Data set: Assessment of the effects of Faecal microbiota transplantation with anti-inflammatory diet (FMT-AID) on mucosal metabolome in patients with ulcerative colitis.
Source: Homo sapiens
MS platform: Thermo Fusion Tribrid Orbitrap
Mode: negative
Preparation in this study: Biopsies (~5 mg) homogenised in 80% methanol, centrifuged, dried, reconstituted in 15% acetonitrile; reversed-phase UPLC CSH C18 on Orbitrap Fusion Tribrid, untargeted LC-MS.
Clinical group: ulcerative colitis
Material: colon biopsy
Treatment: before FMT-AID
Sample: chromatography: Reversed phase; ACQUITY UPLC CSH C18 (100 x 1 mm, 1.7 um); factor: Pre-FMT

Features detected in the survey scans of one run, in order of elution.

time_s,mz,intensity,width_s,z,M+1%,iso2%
657,127.0148,1.1e4,37,-,-,-
657,115.9070,9.4e3,25,-,-,-
659,552.3310,6.0e4,9,1,27,-
659,91.0049,3.9e4,20,-,-,-
659,725.4027,3.8e4,7,1,50,-
659,635.4799,2.9e4,7,-,-,-
659,178.9773,9.8e3,52,-,-,-
659,72.9929,8.8e3,25,-,-,-
660,778.5614,1.2e5,52,1,46,11
660,776.5455,8.8e4,14,1,44,-
660,464.2787,6.5e4,9,1,25,-
660,740.5245,3.8e4,98,-,-,-
660,383.1897,3.7e4,20,-,-,-
660,595.2892,3.2e4,93,-,-,-
660,574.4974,3.2e4,57,-,-,-
660,470.1975,2.8e4,16,-,-,-
660,534.3182,2.6e4,11,-,-,-
660,381.3376,2.6e4,34,-,-,-
660,765.5276,2.4e4,18,-,-,-
660,433.2725,2.2e4,98,-,-,-
660,477.2469,1.7e4,20,-,-,-
660,601.5161,1.5e4,55,-,-,-
660,744.5642,1.4e4,12,-,-,-
660,596.5265,1.4e4,60,-,-,-
660,537.4162,1.4e4,12,-,-,-
660,810.5303,1.4e4,94,-,-,-
660,227.1290,1.0e4,53,-,-,-
660,138.0195,1.0e4,68,-,-,-
660,559.3047,9.4e3,62,-,-,-
660,134.9217,9.2e3,30,-,-,-
660,167.0349,8.6e3,14,-,-,-
660,555.2732,8.0e3,32,-,-,-
662,417.2413,1.0e5,117,-,-,-
662,522.2839,9.9e4,117,-,-,-
662,746.5138,8.5e4,50,1,50,13
662,614.3467,7.8e4,7,1,27,-
662,419.2570,5.0e4,119,1,25,-
662,449.2676,4.9e4,103,-,-,-
662,283.2644,4.3e4,21,1,23,-
662,451.2832,4.0e4,116,-,-,-
662,434.2680,3.8e4,9,-,-,-
662,423.2519,3.7e4,116,-,-,-
662,670.4725,3.3e4,32,1,43,-
662,91.0131,3.0e4,16,-,-,-
662,435.2881,2.3e4,103,-,-,-
662,786.5297,1.6e4,103,-,-,-
662,447.2517,1.3e4,82,-,-,-
662,499.3094,1.3e4,46,-,-,-
662,557.2888,1.2e4,60,-,-,-
662,325.2749,1.0e4,7,-,-,-
662,694.6365,9.7e3,14,-,-,-
662,760.5143,9.2e3,9,-,-,-
662,169.0869,8.9e3,28,-,-,-
664,257.2124,3.2e4,11,-,-,-
664,553.3975,2.7e4,9,-,-,-
664,555.4827,2.1e4,23,-,-,-
664,319.1915,1.1e4,12,-,-,-
664,539.4322,1.1e4,25,-,-,-
664,608.5266,1.1e4,14,-,-,-
666,530.3022,6.9e4,9,-,-,-
666,494.3619,5.7e4,18,1,26,-
666,626.2769,3.3e4,7,-,-,-
666,422.2681,3.3e4,7,-,-,-
666,325.2384,2.4e4,11,-,-,-
666,349.2750,1.5e4,7,-,-,-
667,325.1731,2.4e4,50,-,-,-
667,452.2970,2.3e4,7,-,-,-
667,452.3862,1.2e4,7,-,-,-
667,467.3745,1.2e4,16,-,-,-
667,760.5589,1.0e4,20,-,-,-
667,112.9990,9.0e3,11,-,-,-
669,271.2281,1.1e5,9,1,17,-
669,520.2659,7.1e4,9,-,-,-
669,653.4062,6.3e4,9,-,-,-
669,581.2553,3.0e4,12,1,37,-
669,512.2994,2.8e4,12,-,-,-
669,552.2040,2.1e4,7,-,-,-
669,902.5908,1.6e4,7,-,-,-
669,544.4506,1.4e4,18,-,-,-
669,133.0141,1.4e4,50,-,-,-
669,328.2575,1.2e4,11,-,-,-
669,321.2203,1.2e4,69,-,-,-
669,421.2726,9.4e3,28,-,-,-
669,305.2254,9.0e3,36,-,-,-
669,125.0355,8.9e3,20,-,-,-
671,173.5387,6.8e4,9,-,-,-
671,299.0311,6.6e4,20,-,-,-
671,513.3224,6.0e4,7,1,28,-
671,353.2158,5.6e4,110,-,-,-
671,468.1823,4.9e4,14,1,26,-
671,368.2809,3.6e4,7,-,-,-
671,421.2269,3.5e4,121,-,-,-
671,339.1878,1.6e4,96,-,-,-
671,325.1207,1.6e4,48,-,-,-
671,646.4276,1.6e4,9,-,-,-
671,426.1718,1.3e4,9,-,-,-
671,571.4697,1.2e4,50,-,-,-
671,115.9223,1.1e4,18,-,-,-
671,339.1323,1.0e4,30,-,-,-
671,168.0302,9.9e3,37,-,-,-
671,130.9464,9.4e3,9,-,-,-
671,539.3417,8.0e3,16,-,-,-
673,554.4793,5.4e4,21,-,-,-
673,691.3988,4.4e4,7,-,-,-
673,367.2313,3.3e4,103,-,-,-
673,381.2471,2.9e4,100,-,-,-
673,321.2437,2.6e4,7,-,-,-
673,429.1797,2.5e4,14,-,-,-
673,283.1375,1.4e4,114,-,-,-
673,575.5009,1.3e4,48,-,-,-
673,411.2069,1.2e4,7,-,-,-
673,311.2293,1.2e4,48,-,-,-
673,771.5194,1.2e4,71,-,-,-
673,431.1750,1.0e4,11,-,-,-
673,738.5088,9.5e3,23,-,-,-
675,325.1732,2.7e4,41,-,-,-
675,478.3297,2.3e4,9,-,-,-
675,303.2003,2.2e4,101,-,-,-
675,285.1263,1.2e4,37,-,-,-
675,339.2687,9.0e3,27,-,-,-
676,634.3341,7.5e4,9,1,27,-
676,77.2704,3.0e4,7,-,-,-
676,556.3178,2.8e4,9,-,-,-
676,342.2650,2.4e4,9,-,-,-
676,403.2620,1.9e4,100,-,-,-
676,652.2933,1.6e4,7,-,-,-
678,77.2697,1.0e5,9,-,-,-
678,741.4339,7.8e4,9,1,45,-
678,77.3812,4.4e4,9,-,-,-
678,758.4242,4.2e4,9,1,51,-
678,717.4105,2.8e4,7,1,44,-
678,506.3255,2.1e4,9,-,-,-
678,448.2835,1.2e4,7,-,-,-
678,156.0665,6.8e3,16,-,-,-
680,578.2194,3.5e4,9,-,-,-
680,608.2522,1.6e4,7,-,-,-
680,450.2711,1.1e4,59,-,-,-
680,614.2691,9.2e3,7,-,-,-
682,297.2437,9.4e4,11,1,17,-
682,173.5396,5.7e4,12,-,-,-
682,361.2153,4.6e4,11,-,-,-
682,375.2307,4.1e4,110,1,24,-
682,325.1956,2.1e4,59,-,-,-
682,100.9354,9.2e3,16,-,-,-
683,331.2644,1.2e5,12,1,25,-
683,826.5613,1.1e5,36,1,52,-
683,616.3623,7.9e4,9,1,33,-
683,322.0943,2.2e4,7,-,-,-
683,431.1895,1.6e4,7,-,-,-
683,800.5457,1.3e4,32,-,-,-
683,126.0307,9.4e3,27,-,-,-
683,840.5770,9.0e3,20,-,-,-
683,424.2555,8.7e3,14,-,-,-
683,787.5332,7.3e3,16,-,-,-
685,524.3359,9.1e4,11,1,24,-
685,344.2808,5.4e4,7,-,-,-
685,415.2257,4.3e4,103,-,-,-
685,474.2861,4.1e4,107,-,-,-
685,434.3044,3.6e4,9,-,-,-
685,249.1532,2.3e4,125,-,-,-
685,356.2809,1.7e4,9,-,-,-
685,534.3570,1.3e4,12,-,-,-
685,377.2465,1.3e4,105,-,-,-
685,824.5459,9.8e3,18,-,-,-
685,297.1630,8.7e3,28,-,-,-
685,812.5457,8.5e3,12,-,-,-
685,492.3100,7.9e3,12,-,-,-
687,554.3465,1.2e5,11,1,27,-
687,341.2069,4.4e4,116,-,-,-
687,436.3013,3.6e4,9,1,40,-
687,401.2464,3.0e4,96,-,-,-
687,325.1961,2.3e4,30,-,-,-
687,276.1721,1.7e4,114,-,-,-
687,325.2474,1.4e4,34,-,-,-
687,405.1706,1.2e4,9,-,-,-
687,436.3065,1.2e4,7,-,-,-
687,246.0751,7.8e3,14,-,-,-
689,504.2711,8.8e4,11,-,-,-
689,409.2726,4.3e4,9,-,-,-
689,486.2992,3.7e4,11,-,-,-
689,401.1428,3.5e4,7,-,-,-
689,325.2172,2.7e4,7,-,-,-
689,536.2087,2.5e4,7,-,-,-
689,311.1792,1.9e4,37,-,-,-
689,327.2907,1.4e4,9,-,-,-
689,339.2120,1.4e4,44,-,-,-
689,566.2414,1.3e4,7,-,-,-
689,368.2809,1.2e4,7,-,-,-
691,468.3098,4.7e4,11,-,-,-
691,400.3433,2.6e4,11,-,-,-
691,397.2267,1.8e4,126,-,-,-
691,436.1843,1.6e4,7,-,-,-
691,354.2193,1.4e4,96,-,-,-
691,199.0976,7.9e3,20,-,-,-
691,452.2869,7.6e3,14,-,-,-
692,526.3516,8.1e4,11,1,26,-
692,478.3303,7.5e4,14,1,26,-
692,173.5380,5.5e4,20,-,-,-
692,326.2702,2.8e4,7,-,-,-
692,439.2833,2.8e4,9,-,-,-
692,277.2174,2.5e4,9,-,-,-
692,474.1923,1.9e4,20,-,-,-
692,84.9905,1.3e4,265,-,-,-
692,266.1035,1.3e4,32,-,-,-
692,381.2319,1.1e4,44,-,-,-
692,389.2100,9.6e3,27,-,-,-
692,416.2292,9.5e3,52,-,-,-
692,183.0117,9.1e3,18,-,-,-
692,438.2711,8.9e3,60,-,-,-
692,762.5083,8.4e3,21,-,-,-
694,516.3462,4.5e4,16,1,30,-
694,90.9940,3.4e4,25,-,-,-
694,698.5135,3.3e4,32,1,43,-
694,570.4662,2.1e4,34,-,-,-
694,455.2478,1.4e4,53,-,-,-
694,395.2627,1.2e4,80,-,-,-
694,493.2935,1.2e4,100,-,-,-
694,311.1089,1.1e4,23,-,-,-
694,596.3938,1.1e4,12,-,-,-
694,72.9929,9.7e3,23,-,-,-
694,657.3319,9.6e3,39,-,-,-
694,550.3151,9.4e3,23,-,-,-
694,232.9319,7.7e3,21,-,-,-
696,508.3410,1.0e5,18,-,-,-
696,146.9232,6.9e4,20,-,-,-
696,806.5836,1.9e4,39,-,-,-
696,550.3517,1.9e4,11,-,-,-
696,530.3257,1.5e4,28,-,-,-
696,325.1209,1.5e4,41,-,-,-
696,291.1642,1.4e4,87,-,-,-
696,816.5771,1.2e4,36,-,-,-
696,101.9412,1.1e4,25,-,-,-
696,185.1183,8.3e3,14,-,-,-
696,586.5330,8.3e3,23,-,-,-
696,157.0869,7.9e3,28,-,-,-
698,580.4950,9.8e4,27,1,36,-
698,509.2885,9.0e4,128,-,-,-
698,173.9261,3.0e4,23,-,-,-
698,342.1992,2.2e4,112,-,-,-
698,325.1752,2.2e4,39,-,-,-
698,568.4951,1.9e4,25,-,-,-
698,355.1952,1.8e4,123,-,-,-
698,392.2081,1.7e4,39,-,-,-
698,294.1833,1.6e4,121,-,-,-
698,666.4411,1.4e4,23,-,-,-
698,744.5638,1.4e4,28,-,-,-
698,180.0302,1.1e4,32,-,-,-
698,295.1375,1.1e4,44,-,-,-
698,335.2638,1.0e4,55,-,-,-
698,159.9468,9.2e3,7,-,-,-
698,597.4849,9.1e3,16,-,-,-
698,239.1290,8.0e3,20,-,-,-
699,370.2965,5.5e4,11,1,20,-
699,341.1794,4.9e4,151,1,23,-
699,443.2479,3.3e4,11,-,-,-
699,408.2159,3.0e4,43,-,-,-
699,580.3624,2.1e4,9,-,-,-
699,369.1743,1.7e4,52,-,-,-
699,311.1794,1.6e4,14,-,-,-
699,339.2129,1.3e4,23,-,-,-
699,298.2471,9.5e3,9,-,-,-
699,596.2926,8.1e3,25,-,-,-
699,242.1763,7.8e3,16,-,-,-
701,568.3623,7.9e4,12,1,30,-
701,530.2867,5.6e4,12,1,24,-
701,597.3051,4.9e4,50,-,-,-
701,455.1424,1.8e4,27,-,-,-
701,592.2573,1.6e4,9,-,-,-
701,360.2678,1.2e4,7,-,-,-
701,174.9600,1.2e4,21,-,-,-
701,437.2366,1.1e4,11,-,-,-
701,556.3312,1.0e4,20,-,-,-
701,300.1525,8.4e3,12,-,-,-
703,209.0948,1.1e5,66,1,10,-
703,805.5806,6.3e4,34,-,-,-
703,353.1427,5.3e4,14,-,-,-
703,492.3098,4.0e4,12,-,-,-
703,509.3445,2.7e4,18,-,-,-
703,260.0317,1.6e4,112,-,-,-
703,548.2977,1.6e4,16,-,-,-
703,494.3254,1.5e4,12,-,-,-
703,337.3113,1.4e4,27,-,-,-
703,467.3144,1.4e4,116,-,-,-
703,854.5930,1.1e4,23,-,-,-
703,336.1598,1.0e4,27,-,-,-
703,555.2731,9.3e3,16,-,-,-
703,168.0302,9.1e3,37,-,-,-
703,481.2569,8.5e3,28,-,-,-
705,309.1748,6.7e4,125,-,-,-
705,412.1925,6.1e4,18,-,-,-
705,367.2436,5.8e4,16,-,-,-
705,267.1439,5.1e4,123,-,-,-
705,253.2174,2.9e4,11,-,-,-
705,405.1710,1.9e4,11,-,-,-
705,719.2739,1.6e4,11,-,-,-
705,353.3061,1.3e4,9,-,-,-
705,169.0870,9.7e3,34,-,-,-
705,127.0399,9.1e3,14,-,-,-
705,124.0402,8.3e3,14,-,-,-
707,182.0458,1.4e4,121,-,-,-
707,307.1589,8.5e3,16,-,-,-
708,552.3674,5.5e4,16,1,29,-
708,324.8825,2.2e4,32,-,-,-
708,496.2681,2.2e4,50,-,-,-
708,174.9605,1.7e4,23,-,-,-
708,393.2407,1.7e4,23,-,-,-
708,156.9964,1.5e4,53,-,-,-
708,254.6230,1.3e4,14,-,-,-
708,159.9792,8.6e3,21,-,-,-
710,176.9603,3.2e4,50,-,-,-
710,327.1639,2.7e4,169,-,-,-
710,160.9768,2.7e4,44,-,-,-
710,339.1639,2.1e4,137,-,-,-
710,312.9729,1.6e4,44,-,-,-
710,469.2269,1.5e4,66,-,-,-
710,196.9219,1.2e4,43,-,-,-
710,145.9416,1.1e4,69,-,-,-
710,325.1483,1.1e4,43,-,-,-
710,117.9362,1.1e4,34,-,-,-
710,309.1017,9.2e3,20,-,-,-
710,544.2676,7.0e3,7,-,-,-
712,194.9243,7.4e4,44,-,-,-
712,91.0130,3.0e4,30,-,-,-
712,365.1405,2.0e4,37,-,-,-
712,130.9604,1.5e4,52,-,-,-
712,115.9342,1.4e4,66,-,-,-
712,441.1268,1.4e4,27,-,-,-
712,572.2922,1.3e4,41,-,-,-
712,308.9072,1.3e4,25,-,-,-
712,112.9877,1.1e4,7,-,-,-
714,98.9390,1.2e5,57,-,-,-
714,372.9015,1.2e5,36,1,7,-
714,146.9232,1.2e5,21,-,-,-
714,322.8869,6.1e4,32,-,-,-
714,393.1719,5.6e4,39,1,24,-
714,148.9187,4.3e4,44,-,-,-
714,390.8744,4.1e4,27,-,-,-
714,102.9333,3.7e4,41,-,-,-
714,230.9970,3.3e4,41,-,-,-
714,407.1876,3.0e4,43,-,-,-
714,130.9289,2.8e4,44,-,-,-
714,100.9256,1.9e4,44,-,-,-
714,100.9224,1.8e4,28,-,-,-
714,176.9520,1.7e4,52,-,-,-
714,434.8719,1.6e4,21,-,-,-
714,288.9367,1.4e4,34,-,-,-
714,246.9366,1.4e4,53,-,-,-
714,510.2531,1.4e4,121,-,-,-
714,174.9306,1.2e4,60,-,-,-
714,244.9479,1.1e4,44,-,-,-
714,289.1481,1.1e4,76,-,-,-
714,112.9714,1.0e4,11,-,-,-
714,319.8897,9.7e3,12,-,-,-
714,388.8743,9.2e3,12,-,-,-
715,379.1562,5.3e4,34,1,19,-
715,229.0541,4.8e4,32,-,-,-
715,419.2398,2.6e4,20,-,-,-
715,333.1355,2.3e4,32,-,-,-
715,257.9191,1.3e4,60,-,-,-
715,199.0070,8.5e3,14,-,-,-
717,102.9318,7.4e4,60,-,-,-
717,133.9234,5.5e4,44,-,-,-
717,302.6337,4.5e4,23,2,39,-
717,268.9071,3.8e4,12,-,-,-
717,328.8807,3.1e4,14,-,-,-
717,226.9661,2.6e4,50,-,-,-
717,330.8776,1.9e4,12,-,-,-
717,502.8597,1.5e4,32,-,-,-
717,104.9288,1.5e4,36,-,-,-
717,396.8682,1.4e4,11,-,-,-
717,134.9217,1.3e4,66,-,-,-
717,404.8820,1.3e4,9,-,-,-
717,150.9343,8.9e3,14,-,-,-
719,198.9227,1.1e5,14,-,-,-
719,180.8620,9.9e4,14,-,-,-
719,154.9327,9.0e4,12,-,-,-
719,117.9189,7.7e4,52,-,-,-
719,136.8720,7.3e4,14,-,-,-
719,266.9102,6.3e4,12,-,-,-
719,200.9196,6.2e4,12,1,13,74
719,134.8751,5.6e4,14,-,-,-
719,188.8939,5.1e4,12,-,-,-
719,190.8908,4.8e4,11,-,-,-
719,156.9296,4.8e4,14,-,-,-
719,158.9284,3.9e4,12,-,-,-
719,110.9428,3.6e4,12,-,-,-
719,144.9039,3.6e4,11,-,-,-
719,194.9058,2.8e4,34,-,-,-
719,138.8690,2.8e4,12,-,-,-
719,146.9008,2.7e4,12,-,-,-
719,138.8708,2.3e4,11,-,-,-
719,258.8784,2.2e4,11,-,-,-
719,182.8608,2.2e4,14,-,-,-
719,148.9389,2.0e4,48,-,-,-
719,112.9398,2.0e4,14,-,-,-
719,218.9635,1.6e4,12,-,-,-
719,148.8996,1.5e4,7,-,-,-
719,332.8767,1.5e4,9,-,-,-
719,311.9345,1.5e4,39,-,-,-
719,114.9386,1.4e4,14,-,-,-
